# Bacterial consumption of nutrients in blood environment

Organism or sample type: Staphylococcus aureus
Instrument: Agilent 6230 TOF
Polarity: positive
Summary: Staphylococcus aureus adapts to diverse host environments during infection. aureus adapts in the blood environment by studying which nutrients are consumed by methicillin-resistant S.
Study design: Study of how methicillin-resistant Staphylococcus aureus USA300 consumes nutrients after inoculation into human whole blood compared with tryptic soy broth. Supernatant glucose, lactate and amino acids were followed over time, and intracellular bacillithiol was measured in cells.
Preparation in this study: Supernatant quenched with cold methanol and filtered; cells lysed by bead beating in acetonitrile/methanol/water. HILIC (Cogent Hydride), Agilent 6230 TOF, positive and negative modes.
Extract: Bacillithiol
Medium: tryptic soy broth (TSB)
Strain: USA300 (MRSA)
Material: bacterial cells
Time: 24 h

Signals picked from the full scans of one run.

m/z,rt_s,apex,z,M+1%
400.318,199,1.3e4,-,-
385.352,199,1.1e4,-,-
257.169,200,9.1e3,-,-
425.205,200,6.2e3,-,-
267.113,201,4.8e4,1,19
412.168,201,6.9e3,-,-
125.087,202,2.0e4,-,-
413.329,202,1.1e4,-,-
111.047,202,8.1e3,-,-
565.545,203,2.1e4,-,-
485.264,203,1.7e4,-,-
371.234,203,8.2e3,-,-
737.546,204,1.8e4,-,-
136.051,204,1.2e4,-,-
307.169,204,6.9e3,-,-
437.243,204,6.8e3,-,-
145.063,205,1.5e4,-,-
83.056,205,7.3e3,-,-
560.414,205,6.4e3,-,-
158.027,205,5.9e3,-,-
355.235,206,8.1e3,-,-
226.125,206,7.0e3,-,-
266.161,207,1.8e4,-,-
161.129,207,6.1e3,-,-
294.214,208,2.3e4,-,-
556.282,208,1.2e4,-,-
458.375,208,7.8e3,-,-
388.259,209,1.3e4,-,-
952.390,209,7.4e3,-,-
486.285,209,6.9e3,-,-
143.083,210,3.9e4,-,-
393.216,210,2.4e4,-,-
473.350,210,1.3e4,-,-
299.063,210,7.1e3,-,-
713.094,211,3.4e4,-,-
324.200,211,6.3e3,-,-
450.268,212,7.1e3,-,-
789.370,213,9.6e3,-,-
284.199,213,8.1e3,-,-
264.200,213,7.7e3,-,-
356.293,213,7.1e3,-,-
97.038,214,3.6e4,-,-
624.343,214,1.4e4,-,-
136.130,214,9.1e3,-,-
536.296,214,6.4e3,-,-
279.112,215,6.9e3,-,-
744.342,216,1.1e4,-,-
504.293,216,9.0e3,-,-
681.486,216,7.8e3,-,-
588.452,216,7.0e3,-,-
212.153,216,6.9e3,-,-
503.277,217,2.0e4,-,-
760.522,217,1.5e4,-,-
504.288,217,9.9e3,-,-
93.046,217,8.8e3,-,-
244.191,217,6.6e3,-,-
783.501,217,6.3e3,-,-
185.114,218,1.5e4,-,-
400.314,218,1.3e4,-,-
166.098,218,1.3e4,-,-
413.307,218,1.3e4,-,-
376.196,218,1.1e4,-,-
371.234,218,7.4e3,-,-
355.235,218,6.9e3,-,-
545.405,218,6.3e3,-,-
165.112,219,2.9e4,-,-
655.035,219,1.5e4,-,-
381.220,219,8.2e3,-,-
825.570,221,4.6e4,1,51
281.093,221,1.5e4,-,-
413.317,221,1.3e4,-,-
424.279,221,7.4e3,-,-
996.415,222,1.2e4,-,-
280.168,222,6.8e3,-,-
244.195,222,6.3e3,-,-
298.068,222,6.0e3,-,-
457.355,223,1.1e4,-,-
258.185,223,6.7e3,-,-
380.174,223,6.3e3,-,-
252.119,224,2.3e4,-,-
350.333,224,1.9e4,-,-
486.288,224,6.0e3,-,-
531.394,225,1.4e4,-,-
515.284,225,6.9e3,-,-
474.321,225,6.1e3,-,-
97.030,226,1.3e4,-,-
754.558,226,5.9e3,-,-
487.366,227,2.1e4,-,-
429.164,227,1.6e4,-,-
575.417,227,9.9e3,-,-
488.363,227,7.5e3,-,-
154.125,228,2.0e4,-,-
502.283,228,1.0e4,-,-
839.456,228,8.0e3,-,-
388.257,228,7.4e3,-,-
416.263,228,6.0e3,-,-
501.380,230,8.1e3,-,-
561.405,230,7.2e3,-,-
965.472,230,6.9e3,-,-
524.381,230,6.6e3,-,-
